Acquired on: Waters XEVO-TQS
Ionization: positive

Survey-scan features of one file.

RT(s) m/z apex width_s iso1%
266 799.471 1.3e7 11 -
266 402.291 1.3e7 14 -
266 833.458 1.2e7 14 -
266 387.760 1.1e7 8 -
266 402.099 1.1e7 10 -
266 799.663 1.1e7 15 -
266 609.689 1.0e7 13 -
267 798.831 1.6e7 64 -
271 375.149 3.4e7 4 -
271 457.215 3.2e7 4 -
271 539.342 3.1e7 4 -
271 227.014 2.9e7 5 -
271 226.950 2.8e7 4 -
271 226.822 2.7e7 5 -
271 227.078 2.7e7 5 -
271 226.758 2.7e7 5 -
272 374.445 3.3e7 4 -
272 374.381 3.3e7 5 -
272 292.377 3.2e7 4 -
272 344.678 3.0e7 10 -
272 226.886 2.8e7 4 -
272 129.317 2.7e7 7 -
273 344.742 3.4e7 8 -
273 345.062 3.3e7 7 -
273 344.806 3.3e7 8 -
273 345.126 3.2e7 7 -
273 344.998 3.2e7 10 -
273 344.614 2.6e7 7 -
274 262.800 3.0e7 12 -
274 262.864 3.0e7 13 -
274 262.992 2.9e7 14 -
274 459.775 2.4e7 177 -
274 262.608 2.3e7 10 -
274 263.184 2.2e7 13 -
274 262.672 2.1e7 21 -
274 262.544 1.8e7 18 -
275 181.111 3.3e7 174 -
275 145.067 1.7e7 73 -
275 144.683 1.5e7 65 -
275 144.747 1.4e7 50 -
275 460.031 1.2e7 39 -
276 181.175 3.4e7 144 -
276 180.727 3.2e7 122 -
276 180.791 2.9e7 143 -
276 181.239 2.9e7 174 -
276 145.003 1.8e7 69 -
276 349.031 1.2e7 8 -
276 348.967 1.1e7 8 -
277 180.855 3.1e7 122 -
277 180.599 2.4e7 174 -
277 144.811 1.6e7 69 -
277 516.618 1.3e7 18 -
277 362.794 1.2e7 8 -
278 460.352 1.3e7 30 -
278 250.893 1.2e7 14 -
278 161.777 9.3e6 4 -
279 144.939 1.7e7 57 -
279 609.753 1.2e7 14 -
279 800.175 1.2e7 18 -
279 460.287 1.2e7 18 -
279 460.543 1.1e7 8 -
280 179.382 1.4e7 10 -
280 516.554 1.2e7 39 -
280 542.542 1.2e7 5 -
280 334.756 1.0e7 10 -
280 570.323 1.0e7 10 -
282 181.047 3.4e7 174 -
282 140.329 2.4e7 80 -
282 181.303 2.3e7 143 -
282 349.095 1.3e7 34 -
284 180.535 1.8e7 78 -
285 180.983 3.3e7 174 -
286 542.094 1.1e7 16 -
287 460.159 1.1e7 31 -
287 760.683 1.1e7 11 -
288 402.099 1.3e7 43 -
288 542.222 1.2e7 14 -
288 402.035 1.1e7 14 -
288 686.307 1.1e7 8 -
288 542.478 1.1e7 17 -
289 833.074 1.3e7 5 -
289 402.163 1.2e7 20 -
289 833.138 1.2e7 21 -
289 832.946 1.2e7 11 -
289 251.021 1.1e7 13 -
290 180.663 2.6e7 174 -
290 402.291 1.2e7 21 -
291 460.415 1.1e7 38 -
291 252.685 1.1e7 6 -
291 833.522 1.1e7 6 -
292 388.144 2.2e7 230 -
293 487.621 2.8e7 170 -
294 180.919 3.1e7 143 -
294 139.497 2.3e7 78 -
294 359.146 1.3e7 20 -
294 305.692 1.1e7 8 -
294 387.760 1.0e7 7 -
295 250.637 1.2e7 8 -
295 833.010 1.1e7 29 -
295 761.003 1.0e7 7 -
295 570.451 9.9e6 10 -
295 541.966 9.6e6 7 -
296 460.095 1.1e7 20 -
297 162.033 1.0e7 8 -
298 139.561 3.4e7 67 -
298 799.151 1.7e7 157 -
298 161.969 1.1e7 21 -
298 145.195 1.1e7 13 -
300 570.387 1.1e7 10 -
301 250.701 1.3e7 25 -
301 161.841 1.2e7 14 -
302 240.010 1.8e7 216 -
302 459.967 1.4e7 42 -
302 760.683 1.2e7 8 -
302 542.030 1.1e7 18 -
302 356.457 1.1e7 19 -
303 487.749 1.9e7 163 -
303 240.522 1.5e7 86 -
303 757.355 1.4e7 32 -
303 610.201 1.2e7 65 -
303 161.905 1.1e7 19 -
303 388.656 1.1e7 18 -
303 542.094 1.1e7 21 -
303 402.483 1.1e7 14 -
304 487.685 2.4e7 176 -
304 516.426 1.3e7 49 -
304 799.983 1.2e7 32 -
304 800.815 1.1e7 8 -
305 833.714 1.1e7 10 -
306 513.737 2.2e7 153 -
306 610.009 1.5e7 121 -
307 250.637 1.3e7 7 -
307 800.239 1.1e7 15 -
307 609.561 1.0e7 7 -
307 833.266 9.9e6 8 -
308 356.649 1.5e7 135 -
308 542.286 1.3e7 88 -
308 161.713 1.2e7 14 -
308 541.966 1.1e7 8 -
309 800.175 1.1e7 23 -
309 534.221 1.1e7 10 -
309 460.287 1.0e7 19 -
309 334.756 1.0e7 11 -
310 686.371 1.3e7 47 -
310 542.030 1.2e7 4 -
311 609.625 1.3e7 37 -
311 542.222 1.2e7 29 -
311 251.149 1.1e7 12 -
312 833.074 1.3e7 21 -
312 401.907 1.1e7 13 -
313 253.069 1.4e7 30 -
313 570.387 1.0e7 11 -
314 358.441 1.9e7 174 -
316 252.685 1.2e7 19 -
316 162.161 1.1e7 22 -
318 610.137 1.4e7 74 -
318 542.158 1.3e7 57 -
318 833.330 1.0e7 10 -
319 578.196 1.3e7 8 -
319 489.989 1.0e7 11 -
320 388.656 1.2e7 22 -
320 622.234 1.2e7 14 -
320 760.875 1.2e7 25 -
321 358.953 2.0e7 171 -
321 358.633 1.9e7 170 -
321 359.082 1.6e7 151 -
321 487.813 1.5e7 112 -
321 800.879 1.1e7 7 -
323 362.666 2.3e7 226 -
323 516.170 1.3e7 41 -
323 362.794 1.2e7 38 -
323 460.287 1.1e7 12 -
325 485.764 2.4e7 177 -
325 833.202 1.1e7 10 -
325 305.692 1.1e7 14 -
326 402.163 1.4e7 47 -
326 162.225 1.2e7 13 -
326 516.362 1.2e7 5 -
326 516.554 1.1e7 19 -
326 252.621 1.1e7 21 -
327 622.298 1.2e7 13 -
327 542.350 1.2e7 52 -
327 516.234 1.1e7 28 -
328 798.511 1.7e7 171 -
328 359.594 1.7e7 75 -
328 359.146 1.3e7 40 -
328 833.074 1.1e7 5 -
328 833.394 1.1e7 14 -
329 683.362 1.1e7 10 -
330 358.697 2.0e7 172 -
330 402.355 1.3e7 72 -
330 609.689 1.3e7 85 -
330 609.753 1.2e7 68 -
330 144.747 1.2e7 11 -
330 534.093 1.2e7 15 -
331 362.730 1.6e7 150 -
332 799.919 1.4e7 81 -
332 162.161 1.3e7 6 -
332 800.111 1.3e7 30 -
332 833.138 1.3e7 25 -
332 516.426 1.2e7 16 -
333 240.074 2.0e7 210 -
333 240.458 1.7e7 208 -
333 760.747 1.2e7 38 -
333 761.195 1.1e7 8 -
334 388.272 2.2e7 240 -
334 239.946 1.9e7 216 -
334 534.413 1.2e7 5 -
336 388.080 2.2e7 238 -
336 240.202 2.1e7 211 -
336 578.324 1.2e7 28 -
338 799.215 1.6e7 151 -
338 831.538 1.3e7 39 -
338 542.094 1.2e7 13 -
339 358.761 1.9e7 170 -
339 833.330 1.3e7 11 -
341 356.777 1.6e7 152 -
341 761.131 1.1e7 13 -
343 832.050 1.7e7 144 -
343 534.157 1.5e7 57 -
343 800.047 1.4e7 76 -
343 356.457 1.4e7 57 -
343 686.435 1.2e7 30 -
343 401.971 1.1e7 8 -
344 357.033 1.6e7 139 -
344 357.097 1.3e7 58 -
344 516.362 1.3e7 10 -
344 622.170 1.3e7 12 -
345 542.414 1.3e7 72 -
345 145.131 1.3e7 29 -
345 516.298 1.1e7 19 -
346 798.831 1.9e7 168 -
346 542.222 1.3e7 6 -
346 402.483 1.2e7 10 -
346 609.625 1.2e7 22 -
346 252.557 1.1e7 6 -
347 799.343 1.6e7 149 -
347 578.324 1.1e7 13 -
349 622.298 1.2e7 6 -
349 833.458 1.2e7 31 -
350 240.330 2.0e7 212 -
350 798.447 1.6e7 175 -
350 799.279 1.5e7 149 -
350 161.841 1.4e7 40 -
350 144.939 1.3e7 38 -
351 534.413 1.3e7 16 -
351 750.890 1.2e7 6 -
351 800.367 1.2e7 7 -
352 621.978 1.2e7 11 -
352 144.811 1.1e7 8 -
353 686.115 1.8e7 197 -
353 402.099 1.4e7 43 -
353 542.158 1.3e7 18 -
353 578.004 1.3e7 21 -
353 341.733 1.1e7 11 -
355 402.035 1.4e7 20 -
355 800.175 1.2e7 33 -
355 145.003 1.2e7 13 -
355 445.949 1.1e7 6 -
356 798.767 1.9e7 165 -
356 401.971 1.3e7 12 -
356 833.138 1.3e7 17 -
356 831.538 1.2e7 19 -
357 490.181 1.1e7 8 -
358 798.703 1.8e7 169 -
358 356.585 1.5e7 129 -
358 239.818 1.4e7 111 -
358 359.146 1.3e7 23 -
358 833.010 1.3e7 60 -
359 240.266 2.0e7 276 -
359 358.313 1.5e7 170 -
359 799.663 1.4e7 87 -
360 831.922 2.1e7 152 -
360 832.370 1.7e7 142 -
360 610.073 1.4e7 128 -
361 388.464 2.2e7 212 -
361 356.841 1.6e7 140 -
361 799.727 1.4e7 97 -
361 180.535 1.3e7 11 -
362 356.521 1.5e7 91 -
362 516.106 1.3e7 10 -
363 402.163 1.4e7 18 -
364 799.599 1.6e7 95 -
364 799.855 1.3e7 96 -
364 799.983 1.3e7 52 -
364 145.067 1.3e7 7 -
365 388.400 2.3e7 231 -
365 685.539 2.1e7 208 -
365 798.959 1.9e7 172 -
365 798.895 1.8e7 159 -
365 799.535 1.6e7 103 -
365 799.407 1.6e7 146 -
365 798.383 1.6e7 95 -
365 402.355 1.3e7 15 -
365 622.042 1.3e7 35 -
365 761.259 1.1e7 17 -
366 358.569 2.1e7 174 -
366 358.505 2.0e7 184 -
366 358.377 1.9e7 174 -
366 445.885 1.4e7 12 -
366 542.222 1.2e7 14 -
367 832.818 1.4e7 142 -
367 609.753 1.2e7 12 -
367 750.954 1.2e7 13 -
367 387.760 1.1e7 11 -
368 832.114 1.8e7 150 -
368 832.178 1.6e7 146 -
368 490.053 1.4e7 12 -
368 833.074 1.3e7 43 -
369 356.905 1.7e7 152 -
370 239.882 1.7e7 194 -
370 799.919 1.2e7 14 -
370 621.850 1.1e7 7 -
371 758.699 3.1e7 215 -
371 533.837 1.3e7 19 -
371 622.362 1.3e7 21 -
373 799.087 1.8e7 159 -
373 832.626 1.5e7 144 -
374 832.242 1.5e7 142 -
374 832.690 1.4e7 138 -
374 489.989 1.3e7 23 -
374 833.330 1.3e7 10 -
374 686.435 1.3e7 12 -
374 490.245 1.3e7 12 -
374 533.901 1.3e7 48 -
375 685.347 2.1e7 215 -
376 358.890 2.0e7 172 -
376 358.825 1.9e7 172 -
376 831.858 1.8e7 143 -
376 356.713 1.7e7 137 -
376 799.663 1.4e7 16 -
377 833.522 1.4e7 13 -
377 622.298 1.2e7 10 -
378 267.474 2.8e7 174 -
378 401.971 1.2e7 12 -
379 831.666 1.5e7 141 -
379 833.842 1.2e7 22 -
380 388.208 2.4e7 229 -
380 303.644 2.3e7 222 -
380 685.667 2.0e7 219 -
380 388.016 2.0e7 253 -
380 685.603 2.0e7 201 -
380 387.824 1.6e7 184 -
380 490.117 1.4e7 23 -
380 144.811 1.3e7 13 -
380 751.082 1.2e7 13 -
381 799.023 1.8e7 168 -
381 832.306 1.7e7 133 -
381 609.817 1.3e7 113 -
381 609.945 1.3e7 32 -
382 799.791 1.5e7 116 -
382 489.925 1.3e7 12 -
383 267.538 3.2e7 175 -
383 621.978 1.3e7 15 -
383 799.983 1.3e7 12 -
384 359.018 1.7e7 169 -
384 402.355 1.4e7 21 -
384 515.978 1.3e7 6 -
384 686.435 1.3e7 6 -
385 334.692 2.1e7 264 -
385 609.881 1.5e7 121 -
386 758.251 3.5e7 187 -
386 759.723 2.8e7 213 -
386 685.091 2.5e7 216 -
386 685.859 2.2e7 214 -
386 686.307 1.6e7 145 -
386 832.946 1.4e7 113 -
386 799.599 1.4e7 11 -
386 388.656 1.2e7 6 -
387 758.827 3.3e7 215 -
387 758.571 3.0e7 197 -
387 685.795 2.1e7 217 -
387 685.987 2.1e7 212 -
387 685.731 2.0e7 221 -
387 831.794 1.8e7 144 -
387 356.969 1.7e7 158 -
387 683.362 1.4e7 52 -
387 359.146 1.3e7 16 -
388 758.891 3.1e7 220 -
388 759.083 3.0e7 217 -
388 685.475 2.1e7 218 -
388 831.986 1.8e7 148 -
388 760.811 1.7e7 150 -
388 760.875 1.7e7 128 -
388 760.619 1.6e7 182 -
388 666.272 1.2e7 8 -
389 240.138 2.0e7 212 -
389 761.067 1.6e7 79 -
389 402.291 1.4e7 102 -
389 799.919 1.3e7 17 -
391 758.635 3.1e7 214 -
391 240.394 2.1e7 212 -
391 760.491 2.0e7 214 -
391 760.555 1.7e7 208 -
391 760.683 1.6e7 166 -
391 490.373 1.2e7 12 -
392 758.507 3.3e7 193 -
392 759.659 2.5e7 217 -
392 831.730 1.8e7 149 -
392 757.355 1.7e7 138 -
